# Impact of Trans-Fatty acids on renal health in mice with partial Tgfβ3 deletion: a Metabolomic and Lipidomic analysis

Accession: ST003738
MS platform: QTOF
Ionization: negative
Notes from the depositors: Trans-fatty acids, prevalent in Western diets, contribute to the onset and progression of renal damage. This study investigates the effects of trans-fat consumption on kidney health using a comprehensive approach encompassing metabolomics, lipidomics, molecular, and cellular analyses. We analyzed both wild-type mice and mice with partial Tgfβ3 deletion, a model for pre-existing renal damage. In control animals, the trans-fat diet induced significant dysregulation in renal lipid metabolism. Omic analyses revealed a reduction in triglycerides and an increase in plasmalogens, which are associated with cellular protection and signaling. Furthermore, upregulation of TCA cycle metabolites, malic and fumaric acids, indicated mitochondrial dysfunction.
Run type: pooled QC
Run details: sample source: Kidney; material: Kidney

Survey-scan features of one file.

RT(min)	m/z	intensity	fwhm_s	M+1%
14.36	876.499	1.7e3	22	-
14.36	994.482	1.3e3	38	-
14.36	888.453	1.1e3	19	-
14.36	965.491	1.0e3	24	-
14.36	673.501	1.0e3	14	-
14.37	782.570	1.4e3	35	-
14.37	916.540	1.1e3	53	-
14.39	886.453	2.7e3	21	-
14.39	834.626	1.5e3	11	67
14.39	98.938	1.1e3	83	-
14.41	925.496	2.4e3	36	-
14.41	992.479	2.0e3	33	-
14.42	951.460	1.7e3	14	-
14.42	303.233	1.3e3	24	-
14.42	923.495	1.2e3	31	-
14.42	941.523	1.1e3	26	73
14.42	57.951	1.0e3	14	-
14.44	977.435	2.3e3	26	-
14.44	915.537	2.2e3	33	-
14.44	912.520	2.1e3	10	56
14.44	893.550	1.5e3	30	-
14.44	225.007	1.4e3	62	-
14.44	1046.428	1.3e3	25	-
14.44	850.492	1.2e3	33	-
14.44	884.509	1.1e3	14	-
14.46	908.513	2.0e3	25	-
14.46	299.027	2.0e3	189	-
14.46	887.455	1.2e3	26	-
14.46	725.443	1.1e3	17	-
14.46	907.446	9.6e2	20	-
14.47	926.495	3.0e3	28	65
14.47	895.474	2.6e3	25	50
14.47	968.484	1.9e3	23	-
14.47	795.545	1.8e3	65	47
14.47	952.463	1.4e3	17	-
14.47	864.448	1.4e3	23	62
14.47	831.516	1.2e3	19	-
14.47	864.502	1.2e3	24	-
14.47	908.450	1.1e3	18	-
14.47	1023.437	1.1e3	20	-
14.47	946.492	9.8e2	26	71
14.47	877.496	9.8e2	17	-
14.47	954.443	9.7e2	22	-
14.47	963.470	9.6e2	29	-
14.49	978.440	3.2e3	25	-
14.49	941.504	1.0e3	21	-
14.51	898.500	2.2e3	27	-
14.51	993.484	1.4e3	46	-
14.51	970.496	1.0e3	32	-
14.52	901.501	3.3e3	25	46
14.52	976.501	1.4e3	58	-
14.52	941.477	1.2e3	20	-
14.54	848.555	2.8e3	32	24
14.54	894.480	2.5e3	27	-
14.54	862.500	2.2e3	14	-
14.54	352.855	1.3e3	18	-
14.54	953.441	1.2e3	30	-
14.56	969.490	1.6e3	27	-
14.56	962.467	1.3e3	31	-
14.56	980.445	1.1e3	22	-
14.57	980.937	2.3e3	230	-
14.57	913.459	1.4e3	27	-
14.57	914.451	1.3e3	29	-
14.57	899.504	1.2e3	23	-
14.59	1037.477	1.4e3	35	-
14.59	863.506	1.2e3	17	-
14.59	1009.472	1.1e3	21	-
14.59	966.494	9.6e2	23	-
14.61	912.539	2.4e3	17	-
14.61	845.553	1.9e3	20	-
14.61	979.444	1.7e3	28	-
14.61	847.440	1.7e3	27	50
14.62	846.436	1.9e3	27	-
14.62	241.058	1.6e3	153	-
14.64	991.037	2.6e3	12	120
14.64	977.527	2.0e3	18	63
14.64	188.948	1.1e3	42	-
14.66	1014.039	1.5e3	13	-
14.66	922.566	1.4e3	28	-
14.67	1005.521	1.6e3	30	-
14.67	929.530	1.2e3	19	74
14.69	180.987	3.4e3	16	-
14.69	964.547	1.6e3	36	60
14.69	975.509	1.3e3	34	-
14.69	158.893	1.2e3	61	-
14.69	960.435	1.2e3	14	63
14.69	898.561	1.2e3	27	-
14.69	254.935	1.0e3	25	-
14.71	892.442	3.3e3	16	55
14.71	891.435	2.6e3	15	-
14.71	796.526	2.2e3	33	77
14.71	876.484	1.1e3	11	-
14.71	1121.444	1.1e3	18	-
14.71	951.477	1.1e3	11	-
14.72	882.488	2.5e3	16	75
14.72	1052.457	1.7e3	16	-
14.72	987.485	1.4e3	23	-
14.72	728.523	1.0e3	17	-
14.74	864.570	2.6e3	20	48
14.74	1029.519	1.4e3	42	-
14.74	877.473	1.3e3	14	-
14.76	984.468	3.0e3	15	-
14.76	1021.522	2.4e3	19	69
14.76	1001.512	1.2e3	77	-
14.76	880.526	1.1e3	20	-
14.77	1053.459	2.1e3	20	57
14.77	1030.474	2.0e3	20	75
14.77	1016.501	1.7e3	21	69
14.77	1015.518	1.7e3	28	-
14.77	1120.440	1.1e3	13	-
14.77	820.509	1.1e3	13	-
14.79	921.565	3.8e3	36	-
14.79	988.547	2.0e3	22	45
14.82	1004.045	1.4e3	11	115
14.82	902.582	1.1e3	28	-
14.82	129.936	9.8e2	28	-
14.84	841.579	1.8e3	25	-
14.84	859.494	1.7e3	15	56
14.84	853.469	1.3e3	16	-
14.86	816.574	3.0e3	22	54
14.86	884.492	1.4e3	21	-
14.86	898.534	9.9e2	9	-
14.87	867.436	3.3e3	16	-
14.87	988.531	1.1e3	17	-
14.87	1023.505	1.0e3	61	-
14.89	840.580	3.7e3	25	-
14.89	936.432	1.6e3	15	43
14.89	852.477	1.3e3	21	-
14.89	376.927	1.2e3	169	-
14.89	1027.513	9.7e2	13	-
14.91	858.490	3.6e3	13	-
14.91	805.985	2.8e3	360	-
14.94	856.546	1.2e3	4	-
14.96	777.604	1.1e3	16	-
14.96	1051.503	1.1e3	34	-
14.96	1041.550	1.1e3	46	55
14.97	761.516	3.2e3	29	-
14.99	1013.529	3.6e3	29	-
14.99	700.523	3.0e3	24	31
15.01	794.549	1.9e3	41	-
15.01	966.537	1.9e3	35	-
15.02	821.556	1.4e3	40	-
15.04	986.500	1.3e3	12	-
15.04	999.529	1.0e3	32	-
15.04	1063.488	9.6e2	35	-
15.06	745.557	2.4e3	28	-
15.06	951.507	1.8e3	36	-
15.06	967.538	1.6e3	37	-
15.06	968.102	1.1e3	49	-
15.07	940.549	3.4e3	32	57
15.07	1014.532	2.3e3	34	-
15.07	829.095	1.8e3	36	-
15.07	1018.496	1.4e3	40	63
15.07	209.928	1.4e3	147	-
15.09	981.522	3.2e3	32	-
15.09	1050.500	1.8e3	33	-
15.09	1002.515	1.1e3	43	-
15.11	882.606	1.3e3	45	-
15.11	1163.480	1.1e3	18	-
15.11	1118.486	9.9e2	19	-
15.12	923.629	3.5e3	13	58
15.12	751.458	2.1e3	20	46
15.12	979.130	1.9e3	44	-
15.12	1009.541	1.3e3	42	60
15.12	816.613	1.3e3	12	-
15.12	1040.539	1.1e3	41	-
15.14	950.506	2.5e3	35	-
15.14	934.525	1.5e3	28	-
15.14	243.890	9.7e2	11	-
15.16	952.503	1.6e3	48	-
15.16	725.459	1.4e3	21	-
15.16	166.994	1.0e3	37	-
15.16	824.578	1.0e3	15	-
15.17	942.550	1.1e3	28	-
15.19	1004.688	1.1e3	10	-
15.19	390.906	9.6e2	10	-
15.19	967.104	9.6e2	57	-
15.21	919.461	2.6e3	20	68
15.21	980.129	1.1e3	69	-
15.22	917.452	3.7e3	20	-
15.22	780.411	1.3e3	19	-
15.22	128.933	1.0e3	32	-
15.24	909.526	2.8e3	14	-
15.24	709.461	2.0e3	12	43
15.24	1140.761	1.7e3	10	71
15.24	986.454	1.7e3	20	62
15.24	976.493	1.4e3	17	75
15.26	770.382	1.5e3	20	-
15.26	924.500	1.4e3	16	76
15.26	985.451	1.2e3	16	-
15.26	188.948	1.0e3	19	-
15.26	986.515	9.7e2	11	-
15.27	934.511	1.4e3	12	63
15.27	254.935	1.1e3	31	-
15.27	872.453	1.1e3	37	-
15.27	821.637	1.0e3	17	-
15.27	921.471	1.0e3	14	-
15.27	187.941	1.0e3	19	-
15.27	218.869	9.9e2	43	-
15.29	903.482	1.3e3	19	-
15.29	752.544	1.1e3	9	-
15.29	1054.441	9.7e2	20	-
15.31	1004.045	2.5e3	11	107
15.31	243.889	9.9e2	12	-
15.32	857.517	1.9e3	19	-
15.32	57.951	1.1e3	58	-
15.32	96.939	9.9e2	63	-
15.34	174.878	9.8e2	13	-
15.36	114.949	1.2e3	94	-
15.36	928.565	1.0e3	21	-
15.36	967.524	9.6e2	14	-
15.37	895.470	1.9e3	24	64
15.37	956.548	1.4e3	14	-
15.37	1091.425	1.0e3	18	-
15.39	987.481	1.2e3	16	-
15.39	986.469	1.0e3	13	-
15.41	817.519	3.5e3	18	-
15.41	884.504	2.4e3	19	-
15.41	674.513	2.3e3	14	49
15.41	1023.439	2.2e3	16	68
15.41	951.459	1.2e3	28	-
15.41	934.453	1.1e3	15	-
15.42	894.464	3.6e3	20	-
15.42	953.510	1.4e3	6	-
15.42	866.592	1.2e3	23	-
15.44	935.463	2.9e3	18	-
15.44	955.547	2.7e3	13	-
15.44	968.487	1.6e3	14	57
15.44	941.474	1.5e3	19	71
15.44	1004.454	1.3e3	19	-
15.44	921.485	1.2e3	21	-
15.46	926.509	2.9e3	16	50
15.46	890.569	2.1e3	17	-
15.46	1030.703	2.0e3	11	67
15.46	909.450	1.9e3	23	-
15.46	978.449	1.5e3	34	-
15.46	920.490	1.3e3	8	-
15.46	1003.451	1.1e3	14	-
15.46	988.485	1.0e3	18	-
15.47	962.456	1.6e3	20	-
15.47	818.527	1.3e3	24	-
15.47	924.515	1.2e3	7	-
15.47	879.496	1.0e3	9	-
15.49	930.581	3.2e3	25	50
15.49	893.451	2.5e3	25	-
15.49	890.468	1.2e3	19	73
15.49	998.555	1.1e3	10	-
15.51	297.047	2.1e3	165	-
15.51	947.580	2.0e3	30	-
15.51	957.459	1.2e3	14	-
15.51	1024.519	9.8e2	27	73
15.52	830.947	2.5e3	142	-
15.52	887.463	2.2e3	18	-
15.54	888.468	2.6e3	16	47
15.54	1014.556	1.9e3	17	-
15.54	225.006	1.5e3	85	-
15.56	904.519	2.3e3	12	-
15.56	473.284	2.1e3	108	-
15.56	902.597	1.4e3	24	64
15.57	313.078	2.0e3	172	-
15.57	283.264	1.0e3	38	-
15.57	901.434	9.7e2	17	-
15.59	902.440	2.1e3	17	66
15.59	303.233	2.0e3	22	-
15.59	915.535	1.9e3	21	-
15.59	851.517	1.7e3	13	-
15.59	876.513	1.7e3	18	55
15.59	971.506	1.6e3	32	-
15.59	824.498	1.3e3	23	-
15.59	930.511	1.3e3	19	-
15.59	925.509	1.2e3	34	-
15.59	542.966	1.0e3	19	-
15.61	866.464	3.1e3	17	60
15.61	928.513	2.8e3	20	-
15.61	964.483	2.2e3	27	61
15.61	397.227	1.2e3	308	-
15.61	1534.088	1.0e3	11	-
15.61	1029.400	1.0e3	20	-
15.62	916.468	2.4e3	21	-
15.62	880.519	1.7e3	27	63
15.64	979.450	3.6e3	30	-
15.64	988.693	2.4e3	15	67
15.64	864.512	2.2e3	24	52
15.64	1025.451	1.7e3	30	73
15.64	827.626	1.6e3	53	-
15.64	948.507	1.3e3	33	-
15.64	852.517	9.8e2	10	-
15.66	929.509	2.4e3	18	-
15.66	898.490	2.2e3	25	42
15.66	943.488	1.9e3	20	69
15.67	914.532	3.5e3	19	-
15.67	269.131	1.8e3	175	-
15.69	970.500	2.8e3	29	-
15.69	1047.436	1.2e3	49	-
15.69	850.502	9.6e2	12	-
15.71	701.459	1.2e3	19	-
15.71	828.626	1.0e3	20	-
15.72	736.528	3.2e3	23	52
15.72	727.458	1.2e3	24	60
15.74	751.474	1.8e3	16	51
15.74	792.446	1.2e3	12	-
15.74	851.557	1.1e3	16	-
15.76	1048.441	1.7e3	34	55
15.76	771.567	1.2e3	50	-
15.77	240.061	2.3e3	210	-
15.77	373.045	1.5e3	154	-
15.79	777.473	2.6e3	18	41
15.79	796.398	1.8e3	21	-
15.79	806.426	1.7e3	22	64
15.82	833.598	3.6e3	40	-
15.82	761.577	2.9e3	13	76
15.82	990.564	2.4e3	39	-
15.84	900.574	1.9e3	39	-
15.86	1044.508	9.6e2	33	-
15.87	1002.524	1.1e3	63	-
15.87	816.597	9.7e2	30	-
15.89	966.562	2.3e3	45	-
15.89	1031.536	2.2e3	37	59
15.91	1014.708	3.6e3	16	56
15.91	1007.538	1.7e3	46	-
15.91	1013.541	1.1e3	19	-
15.92	817.547	1.0e3	11	-
15.94	820.563	1.4e3	33	-
15.94	846.456	1.2e3	21	-
15.94	845.452	1.0e3	14	-
15.96	809.609	3.7e3	48	-
15.96	871.572	2.9e3	16	-
15.96	1000.521	1.9e3	36	62
15.96	976.521	1.6e3	49	-
15.97	636.557	2.9e3	13	44
15.97	815.600	2.5e3	48	-
15.97	991.565	1.5e3	41	50
15.97	798.538	1.0e3	35	-
15.99	795.563	1.5e3	62	-
15.99	851.569	1.1e3	60	-
16.01	902.113	3.0e3	123	-
16.01	964.138	1.3e3	190	-
16.01	960.543	1.0e3	34	-
16.02	1008.536	1.4e3	67	-
16.02	188.949	1.0e3	30	-
16.04	904.112	2.3e3	112	-
16.06	818.586	2.5e3	35	49
16.06	1042.669	2.1e3	15	57
16.06	904.576	1.7e3	12	-
16.06	755.077	1.6e3	119	-
16.06	704.551	1.5e3	20	-
16.06	963.142	1.3e3	124	-
16.06	96.939	1.1e3	19	-
16.07	163.924	2.5e3	193	-
16.07	801.473	1.6e3	13	-
16.07	820.398	1.5e3	10	47
16.07	762.542	1.4e3	36	-
16.07	984.536	1.4e3	46	75
16.07	201.897	1.0e3	60	-
16.09	718.538	2.3e3	17	43
16.09	703.545	1.8e3	23	-
16.09	830.426	1.4e3	9	-
16.11	853.642	2.9e3	27	-
16.11	820.558	1.1e3	7	-
16.11	869.566	1.0e3	8	88
16.11	137.899	1.0e3	31	-
16.12	980.129	1.4e3	157	65
16.12	968.558	1.2e3	69	-
16.12	974.565	1.1e3	33	-
16.12	930.645	9.9e2	13	-
16.16	905.111	1.4e3	118	-
16.17	105.014	2.6e3	115	-
16.19	913.578	2.9e3	21	67
16.19	762.537	1.3e3	8	-
16.21	754.477	3.7e3	17	32
16.21	253.919	2.7e3	976	-
16.21	1028.056	2.5e3	9	105
16.21	763.373	1.6e3	24	-
16.21	149.907	1.2e3	120	-
16.21	86.954	1.1e3	29	-
16.21	948.159	1.1e3	115	-
16.22	871.610	2.7e3	17	54
16.22	725.479	1.8e3	19	-
16.22	221.025	1.6e3	57	-
16.22	1029.548	1.1e3	9	-
16.22	166.994	1.0e3	55	-
16.24	739.496	1.8e3	18	54
16.24	819.536	1.2e3	15	-
16.24	751.473	1.2e3	18	-
16.26	777.473	2.3e3	15	49
16.26	236.950	1.1e3	7	-
16.26	938.523	1.0e3	9	-
16.27	762.369	3.4e3	22	-
16.27	764.368	3.0e3	23	41
16.27	768.448	2.1e3	18	56
16.27	806.426	1.4e3	14	56
16.27	139.891	1.1e3	27	-
16.29	758.418	1.9e3	18	-
16.29	890.592	1.8e3	31	62
16.29	948.588	1.7e3	74	-
16.31	827.638	1.4e3	17	-
16.31	341.109	1.3e3	456	-
16.31	1106.755	1.1e3	8	-
16.31	798.399	9.7e2	9	-
16.32	926.567	1.3e3	21	-
